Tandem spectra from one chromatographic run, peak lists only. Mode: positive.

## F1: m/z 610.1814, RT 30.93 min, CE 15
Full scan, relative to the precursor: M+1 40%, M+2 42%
355.069 999 / 281.052 604 / 267.000 410 / 356.068 273 / 400.983 268 / 357.065 261 / 221.082 187 / 283.049 151 / 267.999 139 / 147.067 136 / 221.089 133 / 309.285 132 / 282.048 121 / 73.048 116 / 265.020 112 / 610.172 93 / 148.072 92 / 373.092 85 / 415.030 81 / 268.997 76 / 149.043 74 / 223.082 72

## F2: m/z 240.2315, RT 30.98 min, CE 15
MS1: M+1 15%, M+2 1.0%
240.231 999 / 104.903 345 / 170.160 338 / 178.075 308 / 105.850 293 / 131.061 278 / 215.128 278 / 213.090 247 / 94.867 233 / 222.213 233 / 178.973 225 / 137.830 218 / 214.823 218 / 211.059 210 / 199.116 203 / 209.027 203 / 157.991 195 / 221.976 179 / 171.052 165 / 212.271 165 / 79.054 164 / 212.755 158

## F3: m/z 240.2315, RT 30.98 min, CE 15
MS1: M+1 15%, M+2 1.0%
240.230 999 / 223.898 435 / 191.228 353 / 210.993 353 / 122.059 270 / 185.118 269 / 84.959 243 / 84.082 176

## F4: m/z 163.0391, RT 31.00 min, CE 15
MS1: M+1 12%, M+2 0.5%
127.842 999 / 135.046 498 / 92.028 483 / 128.062 471 / 87.120 442 / 129.103 357 / 127.049 314 / 118.104 300 / 62.073 285 / 126.918 271 / 66.975 228 / 99.110 214 / 75.101 200

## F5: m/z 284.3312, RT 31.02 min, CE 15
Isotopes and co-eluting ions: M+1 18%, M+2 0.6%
284.331 999 / 278.723 110 / 269.096 65 / 89.042 61 / 155.909 52 / 270.097 48 / 171.117 46 / 260.219 46 / 154.090 44 / 254.960 44 / 155.989 40 / 242.078 40 / 112.996 33 / 185.884 33 / 113.132 31 / 270.248 31 / 192.981 29 / 268.087 29

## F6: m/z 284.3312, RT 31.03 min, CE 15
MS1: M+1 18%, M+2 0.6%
284.331 999 / 240.228 54 / 115.944 29 / 225.096 27 / 253.942 26 / 222.048 25 / 184.165 19 / 241.240 19 / 211.110 18 / 260.967 16 / 267.113 16 / 181.088 16 / 180.080 14 / 276.899 14 / 211.023 13 / 269.128 13 / 133.104 11

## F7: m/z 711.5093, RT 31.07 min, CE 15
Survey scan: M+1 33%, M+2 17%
711.509 999 / 457.367 200 / 451.120 186 / 434.991 170 / 500.076 163 / 346.281 155 / 58.066 153 / 353.387 141 / 237.081 137 / 469.429 137 / 592.130 137 / 265.163 134 / 657.587 134 / 341.204 132 / 357.395 132 / 480.003 132 / 612.095 132 / 617.891 130 / 273.303 127 / 342.219 127 / 375.452 125 / 499.507 125

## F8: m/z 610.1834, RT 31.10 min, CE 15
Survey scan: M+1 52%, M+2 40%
355.070 999 / 266.999 636 / 356.070 401 / 281.053 379 / 221.085 338 / 357.067 243 / 267.997 132 / 73.047 129 / 610.182 99 / 147.065 88 / 402.985 88 / 400.988 82 / 268.993 77 / 268.003 77 / 268.998 77 / 401.988 76 / 540.328 73 / 403.982 72 / 415.041 70 / 326.972 68 / 509.337 64 / 445.865 56

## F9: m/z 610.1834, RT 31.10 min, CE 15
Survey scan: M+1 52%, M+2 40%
355.068 999 / 267.001 746 / 221.083 527 / 400.987 438 / 281.050 411 / 356.070 362 / 268.002 278 / 326.967 237 / 73.048 157 / 415.034 122 / 282.054 111 / 401.986 111 / 357.062 106 / 207.033 102 / 249.988 97 / 373.099 82 / 147.069 78 / 250.970 77 / 285.007 64 / 291.202 61 / 401.973 60 / 268.978 59

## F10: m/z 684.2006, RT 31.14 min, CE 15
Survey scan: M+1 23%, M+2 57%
341.018 999 / 429.086 428 / 342.017 366 / 266.999 327 / 355.066 326 / 317.209 297 / 430.085 284 / 341.011 272 / 281.048 249 / 207.034 209 / 630.213 175 / 73.048 169 / 221.085 153 / 149.044 140 / 324.984 132 / 663.923 116 / 591.893 114 / 431.089 114 / 343.018 112 / 384.317 112 / 231.912 111 / 357.072 110

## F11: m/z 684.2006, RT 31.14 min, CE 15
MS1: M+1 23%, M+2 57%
341.017 999 / 342.015 491 / 207.033 430 / 429.093 324 / 355.067 270 / 429.081 234 / 430.087 220 / 281.046 218 / 147.065 180 / 281.054 179 / 221.086 171 / 400.976 162 / 223.083 147 / 147.069 137 / 431.081 132 / 317.211 125 / 684.207 111 / 266.995 110 / 343.012 103 / 401.977 99 / 383.312 94 / 93.070 92

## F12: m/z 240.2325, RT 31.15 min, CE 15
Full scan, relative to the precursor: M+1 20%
240.232 999 / 101.016 213 / 191.948 200 / 66.074 160 / 70.897 160 / 106.971 151 / 164.007 146 / 104.113 142 / 220.108 142 / 139.837 138 / 195.978 138 / 103.035 129 / 170.893 129 / 89.918 124 / 154.003 124 / 200.080 124 / 134.006 111 / 186.799 111 / 169.902 93 / 182.954 93 / 190.013 89 / 218.744 89

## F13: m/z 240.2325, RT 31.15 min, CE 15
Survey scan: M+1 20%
240.236 999 / 185.063 396 / 140.080 336 / 167.107 258 / 213.147 233 / 113.021 207 / 115.056 181 / 181.944 164 / 121.099 142 / 135.094 138 / 112.074 129 / 202.852 121

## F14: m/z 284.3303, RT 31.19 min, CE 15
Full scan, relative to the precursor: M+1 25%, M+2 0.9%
284.331 999 / 223.157 80 / 115.053 43 / 276.807 37 / 99.081 30 / 236.222 28 / 279.260 28 / 253.060 27 / 67.056 24 / 180.083 24 / 240.230 24 / 184.173 23 / 133.065 22 / 84.959 22 / 151.101 21 / 259.069 21 / 114.988 20 / 257.132 20 / 194.994 18 / 257.060 17 / 268.092 17 / 164.988 16

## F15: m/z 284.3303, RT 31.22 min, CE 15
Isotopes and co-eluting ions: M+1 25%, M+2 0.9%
284.331 999 / 179.090 34 / 238.042 32 / 164.115 31 / 206.010 29 / 187.095 24 / 185.096 22 / 68.036 19 / 225.172 18 / 180.077 17 / 163.908 16 / 241.069 16 / 210.049 14 / 227.131 14 / 178.921 13 / 196.250 13 / 269.182 13 / 79.054 12 / 91.055 12 / 148.135 12 / 154.908 12 / 178.914 12

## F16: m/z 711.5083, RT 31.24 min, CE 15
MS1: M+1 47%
711.511 999 / 147.067 562 / 628.168 476 / 456.351 412 / 205.925 390 / 512.966 364 / 448.409 353 / 213.846 348 / 297.184 348 / 153.089 342 / 675.565 316 / 168.092 312 / 143.984 310 / 688.430 310 / 62.086 305 / 51.011 300 / 363.313 294 / 190.145 284 / 542.555 284 / 156.068 278 / 673.394 278 / 700.997 278

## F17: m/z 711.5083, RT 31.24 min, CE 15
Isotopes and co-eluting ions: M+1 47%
711.503 999 / 135.080 460 / 191.105 308 / 670.613 259 / 560.814 235 / 690.952 206 / 576.500 179 / 153.092 178 / 299.200 169 / 189.091 156 / 651.516 156 / 514.993 143 / 609.003 143 / 632.008 133 / 107.087 129 / 121.101 126 / 481.061 123 / 667.144 123 / 197.228 122 / 693.191 121 / 161.134 119 / 265.248 119

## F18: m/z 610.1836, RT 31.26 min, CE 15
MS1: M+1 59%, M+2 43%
355.069 999 / 281.050 396 / 267.000 319 / 221.084 263 / 400.986 150 / 73.048 146 / 357.071 143 / 415.032 141 / 326.972 133 / 356.069 109 / 266.991 103 / 357.064 84 / 76.985 83 / 523.366 80 / 91.950 68 / 356.062 65 / 503.879 61 / 577.724 61 / 250.966 59 / 207.038 59 / 401.985 59 / 147.066 58

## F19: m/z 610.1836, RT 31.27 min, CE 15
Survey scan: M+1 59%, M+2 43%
355.071 999 / 281.053 458 / 267.000 441 / 356.063 292 / 221.082 285 / 267.999 270 / 356.074 267 / 221.089 252 / 400.986 196 / 326.966 195 / 357.066 183 / 281.043 153 / 207.033 135 / 401.991 123 / 480.139 114 / 538.348 106 / 415.036 87 / 73.047 86 / 269.001 79 / 285.015 75 / 326.972 72 / 147.067 70

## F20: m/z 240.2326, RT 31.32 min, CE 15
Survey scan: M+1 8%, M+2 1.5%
240.231 999 / 209.257 453 / 212.191 421 / 142.182 398 / 216.188 367 / 104.015 328 / 181.885 328 / 152.135 304 / 109.135 265 / 60.968 258 / 88.108 250 / 142.070 250 / 149.175 242 / 68.019 223 / 192.979 195 / 105.069 187 / 206.839 187 / 202.247 180 / 182.124 171 / 143.979 164 / 81.072 148 / 115.920 148

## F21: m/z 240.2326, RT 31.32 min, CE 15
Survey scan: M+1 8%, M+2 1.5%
240.229 999 / 176.983 505 / 78.036 384 / 134.015 318 / 207.116 274 / 198.046 263 / 102.090 209 / 145.064 198 / 71.990 154

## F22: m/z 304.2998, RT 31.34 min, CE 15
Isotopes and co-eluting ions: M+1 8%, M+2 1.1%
91.055 999 / 245.079 786 / 202.006 712 / 263.985 627 / 304.302 526 / 213.242 521 / 105.068 414 / 114.940 414 / 208.031 404 / 232.212 404 / 215.236 393 / 276.147 393 / 300.811 393 / 175.110 383 / 56.055 372 / 202.895 372 / 107.926 351 / 62.911 340 / 82.038 340 / 75.894 339 / 140.099 329 / 245.163 298

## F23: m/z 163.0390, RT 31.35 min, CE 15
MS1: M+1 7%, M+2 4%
78.049 999 / 106.067 975 / 72.009 924 / 117.067 924 / 149.172 719

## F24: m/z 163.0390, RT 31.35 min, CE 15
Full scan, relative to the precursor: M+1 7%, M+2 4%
122.110 999 / 106.079 765 / 77.038 701 / 86.058 531 / 150.080 404 / 163.037 404 / 149.046 319

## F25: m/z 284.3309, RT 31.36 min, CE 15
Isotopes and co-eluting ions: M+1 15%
284.328 999 / 284.333 575 / 157.104 113 / 233.796 109 / 278.261 92 / 161.059 86 / 158.960 82 / 91.053 80 / 227.085 66 / 235.888 66 / 80.044 65 / 270.020 62 / 253.068 60 / 253.982 60 / 211.044 58 / 271.082 58 / 253.061 49 / 129.071 47 / 88.075 45 / 172.031 45 / 218.106 45 / 121.099 41

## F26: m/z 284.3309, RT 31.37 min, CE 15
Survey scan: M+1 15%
284.329 999 / 237.034 55 / 212.032 39 / 201.037 34 / 179.098 25 / 195.146 22 / 180.083 19 / 114.990 17 / 229.193 17 / 88.073 16 / 244.124 15 / 110.967 15 / 105.070 14 / 85.101 13 / 96.085 13 / 193.977 12 / 130.125 12

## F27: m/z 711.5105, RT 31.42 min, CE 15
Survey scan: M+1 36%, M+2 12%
711.505 999 / 153.091 807 / 423.518 330 / 135.084 321 / 168.050 303 / 349.175 303 / 466.059 298 / 220.153 293 / 287.221 280 / 660.127 270 / 408.481 252 / 640.768 225 / 427.497 220 / 457.542 220 / 509.036 220 / 289.019 215 / 313.299 215 / 433.167 215 / 621.145 215 / 304.725 211 / 327.331 211 / 406.112 211

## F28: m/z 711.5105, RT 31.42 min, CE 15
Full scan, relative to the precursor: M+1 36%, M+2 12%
711.508 999 / 153.093 608 / 191.106 310 / 403.476 290 / 135.082 197 / 105.069 196 / 414.719 196 / 277.112 192 / 665.895 192 / 596.181 184 / 220.141 180 / 458.980 171 / 588.735 171 / 686.483 167 / 666.563 163 / 677.605 163 / 472.397 159 / 290.159 155 / 92.057 151 / 121.101 147 / 314.016 143 / 204.179 139

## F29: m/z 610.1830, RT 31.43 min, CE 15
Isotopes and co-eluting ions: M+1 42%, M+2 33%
267.001 999 / 355.072 712 / 281.048 579 / 355.065 402 / 221.084 399 / 73.048 288 / 283.050 263 / 267.997 224 / 400.979 200 / 281.056 198 / 356.075 192 / 357.071 173 / 356.066 167 / 268.993 156 / 222.082 153 / 285.008 138 / 223.083 128 / 147.063 119 / 401.984 116 / 250.965 115 / 207.031 110 / 147.069 107

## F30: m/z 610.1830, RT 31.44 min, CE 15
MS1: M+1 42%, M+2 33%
355.071 999 / 266.998 668 / 281.053 583 / 221.085 518 / 147.066 423 / 268.002 343 / 400.989 335 / 356.065 331 / 221.090 276 / 356.072 259 / 282.054 146 / 222.090 136 / 610.176 125 / 229.215 124 / 415.035 124 / 265.019 122 / 357.061 121 / 326.965 116 / 357.070 111 / 267.005 108 / 283.042 101 / 281.042 91

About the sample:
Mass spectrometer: Waters SYNAPT G2-S
